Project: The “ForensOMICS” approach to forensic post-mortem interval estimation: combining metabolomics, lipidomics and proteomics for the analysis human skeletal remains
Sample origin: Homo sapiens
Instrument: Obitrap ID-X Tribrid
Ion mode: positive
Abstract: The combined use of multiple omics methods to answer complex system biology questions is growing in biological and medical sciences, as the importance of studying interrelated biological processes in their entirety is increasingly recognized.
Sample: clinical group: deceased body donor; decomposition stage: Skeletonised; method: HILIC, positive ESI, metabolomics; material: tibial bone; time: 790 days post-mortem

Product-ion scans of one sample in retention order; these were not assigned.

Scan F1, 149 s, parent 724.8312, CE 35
89.0599 999
133.0863 651
177.1127 351
87.0442 277
221.1391 147
117.0912 144
85.1014 102
199.1258 92
265.1654 67
353.2176 63

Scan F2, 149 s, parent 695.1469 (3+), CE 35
173.4582 999
177.1113 463
173.4669 261
221.1376 225
1313.6190 120
1553.2507 119
885.9417 107
548.4457 103
374.9008 102
632.3700 102

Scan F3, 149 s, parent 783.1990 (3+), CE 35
173.4583 999
177.1114 958
221.1376 678
945.6431 386
960.5940 257
1530.9502 253
377.8036 250
385.3665 234
251.6634 231
1561.6669 231

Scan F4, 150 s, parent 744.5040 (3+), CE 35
173.4625 999
177.1113 339
221.1373 249
727.5549 194
199.1245 141
265.1620 108
357.3345 103
708.6443 87
1230.2045 86
307.5614 85

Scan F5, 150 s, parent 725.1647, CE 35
89.0597 999
133.0862 716
87.0439 280
177.1123 254
341.3448 158
302.9431 150
660.7229 143
117.0480 136
258.7154 129
615.4890 129

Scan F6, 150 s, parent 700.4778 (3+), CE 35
173.4570 999
177.1113 722
173.4665 547
683.5282 467
221.1370 449
283.1741 227
313.3091 179
1762.5723 170
1282.5598 151
811.4983 143

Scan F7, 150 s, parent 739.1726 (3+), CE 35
173.4588 999
177.1113 343
221.1372 187
173.4683 181
1915.9020 179
739.1691 133
989.6715 128
385.3678 110
1412.2837 105
409.3844 105

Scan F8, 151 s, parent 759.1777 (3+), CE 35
177.1113 999
173.4620 767
368.0941 455
838.9027 434
1945.8129 433
221.1379 419
180.5859 410
199.1237 405
1506.5546 398
855.2912 386

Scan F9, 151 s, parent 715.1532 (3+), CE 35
173.4642 999
173.4550 289
177.1112 286
221.1374 172
932.1380 125
1963.2317 123
1204.7100 117
954.4246 112
251.6642 110
480.9454 105

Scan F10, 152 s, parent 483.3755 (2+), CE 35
173.4643 999
133.0852 471
173.4548 350
177.1111 198
283.1738 142
855.8907 128
678.6911 114
398.2407 109
212.1260 108
352.8585 105

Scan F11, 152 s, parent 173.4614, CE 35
55.0345 999
146.3549 984
93.3269 851

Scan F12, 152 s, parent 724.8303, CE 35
89.0598 999
133.0862 564
87.0441 459
177.1119 226
478.2861 152
103.8669 134
85.9962 116
108.9935 109

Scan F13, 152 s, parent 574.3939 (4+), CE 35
173.4641 999
173.4550 331
177.1117 212
199.1249 198
1915.7584 193
1916.0620 165
1884.7131 165
1865.7428 159
525.2538 144
1202.8170 143

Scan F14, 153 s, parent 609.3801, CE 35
89.0592 999
133.0853 510
105.0693 417
190.9049 347
288.7984 314
464.1483 298
149.0797 281

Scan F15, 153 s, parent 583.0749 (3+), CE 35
173.4633 999
177.1117 204
538.5376 172
1604.8142 127
445.9322 122
256.2961 116
257.4646 113

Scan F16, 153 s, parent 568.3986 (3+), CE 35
173.4577 999
551.4512 497
173.4674 370
177.1113 285
221.1378 205
396.3641 160
438.2744 138
327.1987 137
1366.0024 126
1083.1388 125

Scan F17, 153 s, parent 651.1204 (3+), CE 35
173.4604 999
177.1114 134
221.1372 109
531.0829 73
1210.9703 73
973.1505 67
199.1245 65
165.9072 60
223.1239 57
193.3472 52

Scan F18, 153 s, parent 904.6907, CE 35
689.6600 999
133.0856 959
748.8924 930
127.9285 698
119.9694 634
98.0895 569

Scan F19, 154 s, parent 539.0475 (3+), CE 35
173.4646 999
177.1113 498
173.4543 425
221.1371 230
910.0901 198
900.6144 188
368.0505 177
879.5180 177
900.5118 171
590.8682 169

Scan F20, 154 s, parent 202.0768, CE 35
202.0769 999
173.4658 173
173.4560 169
82.3191 41
149.3543 37
76.1316 37
66.2044 33
59.4832 30
52.6068 29
68.2732 28

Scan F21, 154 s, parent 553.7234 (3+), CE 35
355.0686 999
173.4617 650
371.1004 636
221.1369 544
229.1536 486
223.0637 458
633.1539 427
299.0602 368
177.1115 354
622.3548 339

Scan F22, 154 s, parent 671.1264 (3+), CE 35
173.4632 999
177.1113 163
1474.3472 118
1148.0951 108
1635.1914 107
1514.3008 103
405.9600 101
281.8747 93
299.3822 93
268.1567 89

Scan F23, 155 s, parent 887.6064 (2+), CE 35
173.4612 999
147.3611 940
147.3773 613
147.3532 581
147.3693 579
147.3445 576
1256.9426 511
1480.8864 492
514.8453 486
252.6230 475

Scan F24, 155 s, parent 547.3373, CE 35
73.0280 999
89.0592 899
133.0857 439
178.1676 287
236.0453 276
121.9527 259
234.9160 258

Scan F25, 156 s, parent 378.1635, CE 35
378.1632 999
279.1308 319
120.0802 235
86.0961 127
309.0600 112
182.0787 111
164.8578 109
345.7550 106
127.9028 104
244.1077 101

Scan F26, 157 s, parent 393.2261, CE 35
120.0801 999
250.1529 478
230.0776 444
292.1949 400
287.9530 388
384.0706 388
216.9799 376
86.0958 364
216.9664 351

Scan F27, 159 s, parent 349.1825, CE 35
173.4580 999
98.0595 409
281.8587 293
145.3538 268
70.4667 267
152.4175 258
70.0648 256

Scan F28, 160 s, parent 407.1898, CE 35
407.1880 999
257.0834 369
131.1187 297
146.0565 289
210.0264 277
66.9420 242

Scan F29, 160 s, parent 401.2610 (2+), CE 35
89.0592 999
133.0852 967
177.1113 435
221.1375 196
199.1244 159
102.0669 128
87.0436 124
547.3301 102
155.0983 99
591.3571 80

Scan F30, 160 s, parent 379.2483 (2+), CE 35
89.0592 999
133.0852 895
177.1113 397
221.1374 187
199.1243 135
87.0435 118
102.0669 108
503.3050 97
124.0800 90
362.2215 81
